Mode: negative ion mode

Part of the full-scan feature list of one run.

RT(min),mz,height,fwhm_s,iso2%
0.92,565.050,4.9e2,14,-
0.92,368.828,9.2e1,5,-
0.93,606.075,1.8e2,5,-
0.94,439.082,2.8e3,4,-
0.94,575.014,4.8e2,3,-
0.94,232.895,2.5e2,5,-
0.94,920.105,1.8e2,3,-
0.94,1053.065,8.3e1,3,-
0.94,194.938,8.3e1,4,-
0.95,404.105,9.0e2,2,-
0.95,341.110,8.9e2,2,-
0.95,601.136,7.7e2,3,-
0.95,566.159,5.7e2,3,-
0.95,440.092,4.7e2,3,-
0.95,917.132,4.1e2,2,-
0.95,819.151,3.8e2,3,-
0.95,242.081,2.7e2,2,-
0.95,1162.276,2.6e2,2,-
0.95,441.087,2.1e2,2,-
0.95,517.147,2.1e2,2,-
0.95,643.175,1.6e2,3,-
0.95,653.073,1.5e2,3,-
0.95,1504.394,1.4e2,2,-
0.95,522.982,1.3e2,3,-
0.95,179.061,1.2e2,3,-
0.95,737.065,1.2e2,2,-
0.95,913.269,1.2e2,2,-
0.95,1262.236,1.2e2,2,-
0.95,1299.200,1.0e2,2,-
0.95,570.061,8.1e1,2,-
0.95,559.954,8.1e1,2,-
0.96,175.025,1.1e3,3,-
0.96,337.080,5.1e2,3,-
0.96,115.004,4.8e2,5,-
0.96,424.029,4.4e2,2,-
0.96,209.069,2.8e2,3,-
0.96,557.955,2.5e2,3,-
0.96,760.075,1.7e2,2,-
0.96,310.955,1.4e2,3,-
0.96,189.007,1.3e2,2,-
0.96,176.033,1.1e2,3,-
0.99,133.016,2.2e2,10,-
1.01,232.891,1.6e2,5,-
1.01,566.052,8.1e1,6,-
1.18,344.036,1.1e2,8,-
1.21,493.957,1.1e2,17,-
1.29,819.016,2.0e2,3,42
1.30,422.027,1.3e3,3,21
1.34,337.083,1.7e2,5,-
1.36,1152.016,1.1e2,10,67
1.38,1130.033,1.4e2,3,-
1.39,759.012,1.1e2,9,-
1.40,362.038,1.0e2,4,-
1.40,358.319,2.4e2,7,-
1.40,690.029,8.0e1,10,-
1.40,771.968,7.7e1,8,-
1.41,358.602,2.4e2,7,-
1.41,739.046,1.5e2,13,-
1.41,719.047,1.1e2,6,-
1.42,1421.152,1.2e2,10,57
1.43,1024.149,1.1e3,10,-
1.43,1026.147,4.1e2,10,-
1.43,815.998,8.1e1,11,-
1.45,357.997,3.4e3,25,-
1.45,457.967,1.3e2,10,-
1.45,705.062,1.1e2,8,-
1.45,362.032,9.3e1,6,-
1.45,493.952,9.1e1,6,-
1.45,1025.151,4.8e2,9,-
1.45,718.034,2.2e2,7,-
1.45,1027.144,1.6e2,8,-
1.47,306.078,5.1e2,8,8
1.47,703.067,2.7e2,9,-
1.47,665.113,1.9e2,9,-
1.47,272.093,1.9e2,8,-
1.47,666.088,1.5e2,7,24
1.48,254.081,9.2e1,4,-
1.51,1027.156,9.4e1,3,-
1.53,540.057,2.6e2,5,-
1.53,1021.141,2.0e2,5,26
1.54,361.043,2.0e2,13,-
1.55,456.950,1.3e2,30,-
1.62,1152.014,8.9e1,13,58
1.62,757.017,6.9e2,27,-
1.63,756.021,5.5e2,27,-
1.64,361.049,2.3e2,11,-
1.65,362.039,1.3e2,12,-
1.66,1114.055,1.1e2,9,51
1.66,868.944,9.4e1,8,-
1.67,772.979,1.2e2,14,37
1.67,867.944,8.6e1,10,-
1.67,755.017,2.0e3,27,-
1.67,741.025,3.2e2,12,29
1.67,274.994,1.9e2,14,-
1.67,116.020,1.3e2,9,-
1.67,759.013,1.1e2,20,-
1.67,868.955,8.7e1,10,-
1.68,360.021,1.9e3,26,-
1.68,769.974,9.9e2,11,25
1.68,358.313,7.7e2,12,-
1.68,739.044,2.9e2,13,-
1.68,161.988,2.0e2,12,-
1.68,758.020,1.8e2,27,-
1.69,359.026,2.1e3,26,-
1.69,437.989,5.0e2,10,17
1.69,690.018,2.5e2,12,-
1.69,359.232,1.1e2,10,-
1.69,248.851,9.9e1,13,-
1.69,1100.060,9.4e1,7,-
1.70,358.476,1.7e3,11,-
1.70,358.604,1.4e3,10,-
1.70,1130.021,7.1e2,10,53
1.70,717.062,4.6e2,10,25
1.70,1129.014,4.1e2,9,-
1.70,259.016,3.0e2,11,-
1.70,637.103,1.0e2,10,-
1.72,526.954,1.1e2,8,-
1.87,763.215,2.1e2,3,-
1.89,611.145,1.0e3,4,19
1.89,664.065,1.0e2,5,-
1.89,665.062,9.1e1,4,31
1.90,513.145,1.3e2,6,-
1.97,515.166,1.0e2,6,-
1.98,763.214,1.9e2,4,-
1.98,645.193,1.1e2,5,-
2.01,647.205,1.3e2,5,-
2.05,685.185,7.8e1,4,-
2.10,645.187,8.8e1,3,-
2.14,358.031,1.5e2,13,-
2.19,340.129,1.2e2,4,-
2.24,500.144,8.8e1,3,-
2.30,372.037,2.0e3,4,-
2.30,373.049,4.6e2,4,-
2.30,374.043,3.6e2,3,6
2.32,536.115,5.6e2,3,-
2.33,538.115,9.2e1,3,-
2.37,538.129,2.7e2,3,14
2.38,418.086,1.5e2,3,-
2.40,481.061,1.9e2,3,16
2.41,224.058,4.6e2,3,-
2.41,163.042,1.0e2,3,-
2.44,208.065,2.0e2,3,-
2.45,341.095,4.7e2,3,13
2.46,303.074,3.9e2,4,-
2.46,401.995,1.2e2,3,-
2.47,401.989,1.1e2,4,-
2.47,358.027,8.5e1,7,-
2.54,432.001,7.7e1,2,-
2.59,408.032,1.2e3,4,-
2.59,407.038,1.1e3,4,-
2.59,463.052,4.2e2,4,-
2.59,409.041,2.0e2,3,-
2.59,479.044,1.7e2,4,-
2.59,504.950,1.4e2,3,-
2.59,410.038,1.1e2,5,-
2.60,422.028,5.6e2,4,-
2.60,477.023,1.5e2,5,-
2.66,315.076,9.6e1,3,-
2.68,322.097,1.4e2,3,-
2.69,374.060,5.3e2,3,14
2.77,138.058,1.1e2,3,-
2.83,572.088,1.5e2,3,-
2.84,404.008,1.6e2,4,-
2.87,197.048,9.2e1,2,-
2.88,478.086,1.7e3,3,21
2.94,432.100,1.1e2,2,-
2.95,447.113,9.2e1,3,-
2.98,727.195,3.1e2,3,-
2.98,728.207,1.1e2,5,-
2.99,386.063,2.1e2,4,-
3.15,508.101,2.1e2,3,-
3.16,324.140,3.1e2,4,-
3.16,700.185,2.0e2,3,-
3.16,422.053,1.4e2,3,-
3.21,285.061,6.6e2,4,-
3.22,203.085,8.0e1,3,-
3.31,551.179,2.2e2,3,-
3.38,591.021,3.7e2,3,-
3.39,492.632,5.6e2,2,-
3.39,591.028,3.2e2,4,26
3.39,1038.134,2.1e2,2,-
3.40,494.103,3.1e3,3,-
3.40,492.774,7.3e2,2,-
3.40,428.107,4.4e2,3,-
3.40,492.440,4.2e2,2,-
3.40,941.167,3.7e2,4,36
3.40,993.081,3.7e2,3,36
3.40,986.220,1.4e2,3,-
3.40,1488.199,9.9e1,2,-
3.40,1486.202,9.1e1,2,-
3.40,978.117,8.0e1,3,-
3.41,940.167,9.8e2,3,34
3.41,572.065,3.5e2,3,-
3.41,1442.149,2.4e2,3,-
3.41,1444.155,1.6e2,2,-
3.41,248.852,9.1e1,4,-
3.41,574.064,8.1e1,2,-
3.41,449.850,7.8e1,3,-
3.42,447.554,2.1e3,3,-
3.42,447.694,2.0e3,3,-
